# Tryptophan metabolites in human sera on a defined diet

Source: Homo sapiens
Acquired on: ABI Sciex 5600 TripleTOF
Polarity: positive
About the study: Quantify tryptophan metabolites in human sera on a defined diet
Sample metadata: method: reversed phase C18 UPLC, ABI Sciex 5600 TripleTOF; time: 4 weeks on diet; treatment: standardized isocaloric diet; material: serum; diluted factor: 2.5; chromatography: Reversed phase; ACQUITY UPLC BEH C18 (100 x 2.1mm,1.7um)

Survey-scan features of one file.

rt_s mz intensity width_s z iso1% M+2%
681 412.334 4.9e2 9 - - -
681 175.164 3.7e2 16 - - -
681 183.155 2.5e2 21 - - -
681 99.976 2.4e2 25 - - -
681 351.219 2.3e2 14 - - -
681 143.973 2.0e2 30 - - -
681 393.341 1.8e2 21 - - -
681 254.202 1.7e2 28 - - -
681 128.980 1.7e2 23 - - -
681 203.073 1.1e2 28 - - -
681 369.316 8.8e1 23 - - -
683 309.202 4.8e2 28 - - -
683 373.295 4.0e2 9 - - -
683 269.203 2.4e2 21 - - -
683 135.091 1.6e2 14 - - -
683 269.168 1.0e2 28 - - -
685 429.294 5.2e2 11 - - -
685 455.278 4.5e2 9 - - -
685 411.342 2.2e2 18 - - -
688 433.328 3.3e2 21 - - -
688 416.262 3.1e2 9 - - -
688 241.132 6.4e1 18 - - -
690 284.217 2.5e2 14 - - -
690 255.192 1.4e2 14 - - -
692 402.266 4.9e2 14 - - -
692 387.282 3.4e2 23 - - -
692 359.246 1.7e2 23 - - -
692 325.236 1.5e2 23 - - -
695 297.294 4.5e2 16 - - -
695 369.322 4.4e2 14 - - -
695 118.097 3.4e2 11 - - -
695 91.061 1.9e2 48 - - -
695 393.279 1.7e2 11 - - -
695 107.094 1.6e2 28 - - -
695 355.150 1.6e2 62 - - -
695 384.278 1.2e2 14 - - -
695 261.156 1.0e2 21 - - -
697 432.361 6.9e2 14 - - -
697 427.282 3.4e2 18 - - -
697 392.333 2.2e2 48 - - -
697 455.371 1.5e2 21 - - -
697 465.498 9.0e1 34 - - -
697 142.981 5.4e1 18 - - -
699 323.219 5.6e2 9 - - -
699 399.330 3.8e2 14 - - -
699 171.118 3.7e2 25 - - -
699 366.265 3.4e2 11 - - -
699 109.110 3.3e2 28 - - -
699 95.093 3.2e2 9 - - -
699 151.163 2.4e2 11 - - -
699 161.147 1.7e2 14 - - -
699 455.314 1.7e2 21 - - -
699 335.270 1.5e2 14 - - -
699 330.234 1.5e2 23 - - -
699 119.096 1.3e2 18 - - -
699 97.109 1.1e2 18 - - -
699 163.126 5.8e1 14 - - -
702 401.300 4.3e2 14 - - -
702 312.288 1.5e2 18 - - -
702 195.157 1.0e2 14 - - -
704 266.202 8.9e2 12 - - -
704 244.218 6.7e2 9 - - -
704 251.153 6.0e2 14 - - -
704 475.344 1.3e2 14 - - -
704 185.132 1.1e2 14 - - -
704 149.146 9.3e1 9 - - -
704 295.276 8.4e1 14 - - -
704 171.097 7.5e1 32 - - -
706 348.255 9.6e2 7 - - -
706 252.221 9.0e2 11 - - -
706 354.303 8.3e2 18 - - -
706 371.225 8.1e2 14 - - -
706 335.221 6.1e2 14 - - -
706 333.262 4.9e2 18 - - -
706 85.001 6.4e1 28 - - -
708 270.236 9.7e2 11 - - -
708 235.194 9.0e2 11 - - -
708 369.231 8.1e2 18 - - -
708 382.358 6.7e2 14 - - -
708 236.189 6.4e2 74 - - -
708 278.277 5.7e2 9 - - -
708 253.206 4.1e2 25 - - -
708 384.251 4.1e2 21 - - -
708 295.185 4.0e2 14 - - -
708 279.124 3.9e2 11 - - -
708 344.255 3.7e2 11 - - -
708 219.160 3.2e2 14 - - -
708 223.155 1.9e2 16 - - -
708 285.158 1.7e2 28 - - -
708 453.267 1.7e2 23 - - -
708 325.284 1.7e2 18 - - -
708 187.077 1.7e2 28 - - -
708 384.342 1.7e2 28 - - -
708 316.175 1.7e2 12 - - -
708 271.291 1.6e2 23 - - -
708 404.290 1.6e2 18 - - -
711 285.097 7.3e2 11 - - -
711 459.312 6.6e2 16 - - -
711 330.300 5.4e2 18 - - -
711 223.192 3.0e2 25 - - -
